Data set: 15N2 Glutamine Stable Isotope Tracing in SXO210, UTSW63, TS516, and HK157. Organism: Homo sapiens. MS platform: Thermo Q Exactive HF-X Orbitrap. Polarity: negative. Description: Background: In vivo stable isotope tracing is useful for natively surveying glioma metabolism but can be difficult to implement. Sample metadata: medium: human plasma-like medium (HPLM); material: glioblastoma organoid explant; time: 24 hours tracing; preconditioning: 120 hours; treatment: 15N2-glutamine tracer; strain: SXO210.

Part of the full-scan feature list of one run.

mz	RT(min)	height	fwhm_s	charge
172.998	9.20	1.0e5	10	-
323.037	9.20	8.3e4	21	-
121.021	9.20	8.1e4	16	-
297.153	9.20	7.1e4	31	-
177.040	9.20	6.9e4	32	-
199.134	9.20	6.2e4	89	-
99.045	9.20	6.2e4	20	-
180.088	9.20	5.4e4	8	-
606.074	9.20	4.8e4	6	-
227.165	9.20	4.5e4	12	-
173.045	9.20	4.4e4	7	-
121.005	9.22	2.7e5	12	-
146.025	9.22	2.1e5	184	-
204.970	9.22	9.4e4	26	-
451.986	9.22	7.4e4	12	-
368.985	9.22	7.3e4	9	-
157.994	9.22	6.9e4	78	-
456.857	9.22	5.2e4	21	-
116.959	9.22	5.0e4	76	-
102.064	9.24	1.7e5	140	-
121.040	9.24	8.1e4	9	-
241.217	9.24	7.9e4	22	-
278.929	9.24	7.1e4	85	-
193.014	9.24	6.9e4	15	-
158.082	9.24	5.4e4	8	-
233.154	9.24	4.7e4	37	-
127.076	9.24	4.5e4	9	-
242.966	9.24	4.0e4	31	-
165.028	9.26	2.2e5	9	-
99.020	9.26	9.5e4	9	-
173.082	9.26	8.0e4	14	-
114.056	9.26	7.1e4	86	-
138.028	9.26	6.5e4	52	-
311.974	9.26	5.7e4	32	-
77.857	9.26	4.4e4	10	-
116.072	9.26	4.3e4	20	-
83.025	9.27	4.7e5	6	-
97.041	9.27	9.1e4	19	-
154.062	9.27	9.0e4	71	-
418.901	9.27	7.8e4	29	-
